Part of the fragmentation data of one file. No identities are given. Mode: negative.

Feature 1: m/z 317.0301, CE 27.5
- MAJOR, 20-100%: 125.0234, 273.0405
- MINOR, 0-20%: 57.0331, 59.0125, 63.0227, 65.0020, 83.0125, 83.0489, 95.0124, 101.0595, 107.0128, 121.0283, 145.0499, 151.0029, 159.0440, 163.0392, 177.0190, 185.0601, 187.0396, 201.0548, 203.0340, 205.0502, 229.0500, 231.0301, 255.0287, 274.0435, 317.0293

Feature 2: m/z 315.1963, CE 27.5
- MAJOR, 20-100%: 271.2067, 315.1963
- MINOR, 0-20%: 57.0331, 59.0126, 79.0541, 83.0490, 109.0287, 119.0856, 131.0853, 135.0445, 137.0961, 182.0765, 187.1483, 237.1634, 253.1960

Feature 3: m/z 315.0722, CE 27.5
- MAJOR, 20-100%: 108.0206, 109.0287, 152.0106, 153.0186, 315.0721

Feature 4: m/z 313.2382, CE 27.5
- MAJOR, 20-100%: 183.1383, 295.2193, 313.2372
- MINOR, 0-20%: 58.0048, 59.0126, 71.0126, 99.0803, 121.0287, 127.0758, 129.0913, 139.1120, 140.1158, 171.1018, 172.1060, 173.1077, 184.1426, 186.1232, 195.1390, 239.1317, 277.2182, 283.0241, 293.2125, 296.2264, 298.0486

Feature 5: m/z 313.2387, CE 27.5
- MAJOR, 20-100%: 313.2386
- MINOR, 0-20%: 51.9927, 59.0124, 108.8779, 113.0963, 121.0284, 141.1266, 143.1072, 169.1226, 210.7659, 211.0392, 254.0580, 255.0292, 271.1899, 277.2178, 283.0260, 295.2281, 296.2311, 298.0472, 311.2234

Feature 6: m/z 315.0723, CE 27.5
- MAJOR, 20-100%: 108.0206, 109.0285, 152.0106, 153.0185, 315.0723

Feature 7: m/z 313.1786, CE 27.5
- MAJOR, 20-100%: 313.1786
- MINOR, 0-20%: 59.0124, 79.0540, 93.0334, 107.0490, 109.0645, 119.0491, 121.0647, 147.0808, 147.1172, 148.0134, 187.0370, 213.0892, 215.1050, 217.1207, 227.1800, 229.0840, 231.0994, 235.1308, 243.1008, 243.1750, 245.1909, 247.0945, 249.1105, 259.1302, 272.1397, 279.1209, 295.1674

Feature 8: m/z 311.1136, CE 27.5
- MAJOR, 20-100%: 59.0125
- MINOR, 0-20%: 71.0126, 101.0234, 161.0450

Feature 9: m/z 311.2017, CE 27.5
- MAJOR, 20-100%: 149.0962, 311.2020
- MINOR, 0-20%: 150.0996, 183.0114

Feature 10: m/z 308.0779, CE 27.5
- MAJOR, 20-100%: 71.0125, 114.0186, 115.0026, 134.0363, 149.0599, 192.0661, 193.0500, 308.0778
- MINOR, 0-20%: 59.0125, 74.0236, 80.9639, 88.0392, 96.9588, 98.9547, 99.0551, 108.0207, 123.0439, 128.0342, 132.0295, 143.0451, 160.0153, 162.0312, 175.0393, 176.0710, 177.0551, 177.0786, 246.0773, 264.0897

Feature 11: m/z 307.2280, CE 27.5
- MAJOR, 20-100%: 307.2279
- MINOR, 0-20%: 70.8914, 70.8950, 113.0957

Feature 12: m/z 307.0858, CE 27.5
- MAJOR, 20-100%: 59.0125, 96.9589, 227.1284, 307.0857

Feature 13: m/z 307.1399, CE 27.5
- MAJOR, 20-100%: 59.0125, 71.0126, 89.0232, 99.0803, 145.0861, 307.1399
- MINOR, 0-20%: 58.0046, 72.9919, 83.0126, 85.0283, 87.0076, 101.0232, 113.0232, 119.0338, 127.0754, 129.0910, 141.0910, 187.0975

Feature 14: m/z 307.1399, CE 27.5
- MAJOR, 20-100%: 59.0125, 71.0126, 89.0232, 99.0803, 145.0861, 307.1398
- MINOR, 0-20%: 58.0045, 72.9918, 73.0282, 85.0283, 87.0076, 95.0125, 96.9590, 101.0232, 113.0234, 119.0340, 127.0755, 146.0894

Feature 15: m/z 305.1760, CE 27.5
- MAJOR, 20-100%: 71.0489, 287.1654, 305.1760
- MINOR, 0-20%: 59.0125, 81.0332, 93.0333, 95.0491, 97.0649, 107.0492, 109.0648, 121.0647, 123.0444, 123.0803, 125.0961, 135.0805, 147.0442, 147.0807, 161.0600, 165.0913, 185.1176, 189.1276, 205.1592, 233.1180, 243.1753, 249.1494, 261.1861, 269.1557, 288.1690

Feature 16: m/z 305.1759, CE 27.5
- MAJOR, 20-100%: 99.0440, 123.0807, 243.1754, 287.1656, 305.1762
- MINOR, 0-20%: 55.0176, 59.0125, 63.0069, 71.0488, 73.0282, 97.0646, 109.0650, 125.0596, 135.0805, 136.0522, 149.0961, 164.0827, 189.1279, 193.1223, 195.1386, 205.1221, 219.1393, 244.1778, 249.1505, 261.1849, 269.1554, 277.1526, 288.1678

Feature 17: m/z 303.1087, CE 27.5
- MAJOR, 20-100%: 59.0126, 71.0125, 72.9918, 89.0232, 125.0237, 142.9977, 167.1068, 185.1177, 213.1130, 285.0402
- MINOR, 0-20%: 57.0332, 73.0282, 75.0076, 96.9593, 97.0648, 99.0073, 112.9872, 113.0231, 117.0183, 125.0600, 135.0282, 149.0596, 155.1076, 167.0707, 171.1017, 173.0090, 225.0753, 225.1117

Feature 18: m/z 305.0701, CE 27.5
- MAJOR, 20-100%: 59.0125, 96.9589, 305.0701
- MINOR, 0-20%: 225.1129

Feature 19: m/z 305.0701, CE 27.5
- MAJOR, 20-100%: 59.0125, 96.9589, 225.1128, 305.0700
- MINOR, 0-20%: 143.0452

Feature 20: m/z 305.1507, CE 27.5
- MAJOR, 20-100%: 134.0966, 190.1231
- MINOR, 0-20%: 70.0286, 110.0599, 114.0186, 191.1266, 305.1485

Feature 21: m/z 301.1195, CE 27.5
- MAJOR, 20-100%: 108.0444, 136.0759, 257.1294
- MINOR, 0-20%: 59.0125, 106.0650, 121.0523, 124.0758, 183.1386, 258.1326, 301.1189

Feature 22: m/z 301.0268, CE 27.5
- MAJOR, 20-100%: 59.0125, 159.0141, 201.0251, 301.0272
- MINOR, 0-20%: 114.9880, 115.0242, 116.9853, 117.0033, 160.0163

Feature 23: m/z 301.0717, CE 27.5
- MAJOR, 20-100%: 124.0155, 139.0391, 161.0235
- MINOR, 0-20%: 109.0284, 121.0285, 133.0285, 135.0442, 136.0158, 140.0425, 162.0271, 179.0340, 183.1382, 286.0856, 301.0713

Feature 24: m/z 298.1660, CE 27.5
- MAJOR, 20-100%: 88.0392, 115.0027, 183.1384, 254.1759, 298.1659
- MINOR, 0-20%: 59.0125, 71.0126, 96.9920, 114.0186, 132.0292, 182.1542, 217.0021, 240.0372, 280.1539, 283.0583, 284.0323

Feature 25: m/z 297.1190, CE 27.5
- MAJOR, 20-100%: 59.0125, 71.0126, 89.0232, 101.0232, 119.0340, 297.1188
- MINOR, 0-20%: 70.8995, 72.9917, 73.0282, 85.0282, 93.0333, 95.0126, 113.0234, 135.0652, 143.0336, 161.0448, 179.0549, 237.0978, 282.0542

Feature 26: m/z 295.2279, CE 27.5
- MAJOR, 20-100%: 157.0861, 277.2172, 295.2278
- MINOR, 0-20%: 59.0125, 70.9109, 71.0125, 113.0961, 278.2202

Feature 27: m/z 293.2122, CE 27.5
- MAJOR, 20-100%: 293.2121
- MINOR, 0-20%: 57.0332, 59.0126, 70.0403, 71.0126, 93.0333, 97.0647, 113.0961, 121.1012, 123.0801, 125.0960, 139.1114, 141.1274, 149.0961, 156.1384, 157.1420, 171.1022, 185.1175, 192.1142, 195.1383, 197.1177, 205.1225, 220.1461, 221.1541, 222.1577, 236.1050, 249.2213, 275.2014

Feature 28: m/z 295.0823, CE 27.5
- MAJOR, 20-100%: 161.0600
- MINOR, 0-20%: 93.0334, 132.0572, 133.0650, 162.0635, 205.0501, 251.0922, 295.0827

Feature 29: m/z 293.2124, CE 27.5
- MAJOR, 20-100%: 293.2123
- MINOR, 0-20%: 57.0331, 59.0125, 97.0646, 113.0963, 121.1012, 123.0809, 125.0961, 141.1275, 149.0964, 171.1016, 183.1382, 185.1176, 195.1382, 197.1177, 211.1330, 221.1533, 223.1340, 249.2223, 275.2017

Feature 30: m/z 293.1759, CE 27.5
- MAJOR, 20-100%: 220.1465, 221.1542, 236.1051
- MINOR, 0-20%: 71.0126, 177.0913, 192.1151, 205.1230, 222.1577, 237.1093, 293.1759

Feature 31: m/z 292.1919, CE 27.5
- MAJOR, 20-100%: 156.1385
- MINOR, 0-20%: 200.1292, 220.1467, 221.1544, 236.1054

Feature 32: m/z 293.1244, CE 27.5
- MAJOR, 20-100%: 59.0125, 71.0125, 85.0647, 89.0232, 101.0232, 131.0704, 293.1243
- MINOR, 0-20%: 85.0284, 95.0125, 113.0232, 113.0595, 119.0337, 132.0290

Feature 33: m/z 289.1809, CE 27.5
- MAJOR, 20-100%: 119.0856, 233.1545, 289.1810
- MINOR, 0-20%: 97.0647, 120.0890, 125.0962, 160.0885

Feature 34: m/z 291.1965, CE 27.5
- MAJOR, 20-100%: 291.1966
- MINOR, 0-20%: 57.0331, 63.0388, 65.0918, 69.0331, 71.0623, 93.0698, 95.0492, 97.0647, 98.9519, 111.0805, 121.1013, 123.0805, 125.0963, 141.1276, 163.1116, 185.1175, 186.1213, 197.1175, 209.1174, 211.1335, 223.1329, 247.2073, 273.1855

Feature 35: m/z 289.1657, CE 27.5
- MAJOR, 20-100%: 59.0125, 71.0126, 73.0282, 85.0282, 101.0233, 113.0234
- MINOR, 0-20%: 55.0176, 57.0332, 83.0127, 87.0076, 89.0232, 95.0126, 99.0077, 119.0857, 127.1122, 159.0287, 161.0447

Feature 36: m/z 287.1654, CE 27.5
- MAJOR, 20-100%: 117.0699, 287.1653
- MINOR, 0-20%: 102.0465, 115.0542, 118.0734, 121.0646, 125.0960, 160.0884, 231.1383

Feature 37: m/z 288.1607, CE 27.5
- MAJOR, 20-100%: 134.0238, 136.0394, 288.1606
- MINOR, 0-20%: 81.0335, 93.0334, 108.0443, 109.0283, 135.0320, 137.0232, 148.0395, 176.0345

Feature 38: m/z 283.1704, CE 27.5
- MAJOR, 20-100%: 107.0491, 163.1120, 283.1704
- MINOR, 0-20%: 108.0525, 164.1154

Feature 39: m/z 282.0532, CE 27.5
- MAJOR, 20-100%: 195.0445, 211.0395, 239.0347, 254.0583, 282.0534
- MINOR, 0-20%: 143.0492, 155.0495, 167.0495, 182.0365, 183.0445, 210.0318, 223.0399, 238.0270, 240.0380, 267.0298

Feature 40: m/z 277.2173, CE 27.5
- MAJOR, 20-100%: 277.2172
- MINOR, 0-20%: 59.0125, 233.2259, 275.2016

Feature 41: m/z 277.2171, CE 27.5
- MAJOR, 20-100%: 277.2173
- MINOR, 0-20%: 59.0124, 71.0125, 233.2278, 259.2046

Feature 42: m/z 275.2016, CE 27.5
- MAJOR, 20-100%: 275.2014
- MINOR, 0-20%: 59.0125, 71.0125, 144.1458, 177.1636, 229.7454, 231.2113

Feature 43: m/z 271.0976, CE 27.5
- MAJOR, 20-100%: 109.0284, 135.0443, 271.0976
- MINOR, 0-20%: 65.0384, 91.0541, 93.0333, 108.0206, 121.0285, 123.0442, 133.0287, 134.0365, 136.0477, 147.0443, 149.0600, 186.0679, 197.0602, 199.0394, 212.0839, 213.0555, 214.0629, 229.0864, 238.0637, 241.0503, 253.0873, 256.0742

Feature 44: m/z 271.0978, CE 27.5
- MAJOR, 20-100%: 108.0206, 123.0441, 271.0976
- MINOR, 0-20%: 121.0286, 124.0475, 165.0185, 179.0342

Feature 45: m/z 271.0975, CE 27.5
- MAJOR, 20-100%: 109.0284, 135.0442, 149.0600, 271.0975
- MINOR, 0-20%: 65.0384, 91.0541, 93.0334, 108.0206, 121.0285, 123.0441, 133.0285, 134.0364, 136.0475, 147.0443, 186.0679, 197.0601, 199.0394, 212.0839, 213.0554, 214.0631, 229.0865, 238.0628, 241.0504, 253.0869, 256.0738

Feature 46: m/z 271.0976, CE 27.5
- MAJOR, 20-100%: 108.0205, 123.0441, 271.0974
- MINOR, 0-20%: 121.0284, 124.0474, 165.0183, 179.0341

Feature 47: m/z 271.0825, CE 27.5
- MAJOR, 20-100%: 142.9977, 174.0162
- MINOR, 0-20%: 59.0125, 71.0127, 72.9919, 83.0491, 87.0077, 97.0648, 99.0075, 107.0488, 108.0205, 109.0289, 109.0648, 112.9868, 124.9866, 125.0238, 125.0600, 127.0752, 130.0862, 137.0598, 139.0754, 149.0600, 153.0551, 155.0705, 167.0711, 173.0081, 185.1655, 193.0500

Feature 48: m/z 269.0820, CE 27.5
- MAJOR, 20-100%: 91.0177, 135.0078, 153.0185, 269.0818
- MINOR, 0-20%: 121.0287, 171.1018, 239.0345, 254.0585

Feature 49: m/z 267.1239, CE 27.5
- MAJOR, 20-100%: 59.0126, 223.1337
- MINOR, 0-20%: 57.0332, 252.0423

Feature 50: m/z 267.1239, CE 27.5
- MAJOR, 20-100%: 59.0125, 223.1335
- MINOR, 0-20%: 57.0332, 267.1239

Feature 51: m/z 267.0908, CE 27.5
- MAJOR, 20-100%: 96.9589, 267.0908
- MINOR, 0-20%: 79.9560

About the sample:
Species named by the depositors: Sesbania cannabina
Instrument: Q Exactive
Study: Reference metabolome of Sesbania cannabina, several tissues, redundant spectra removed
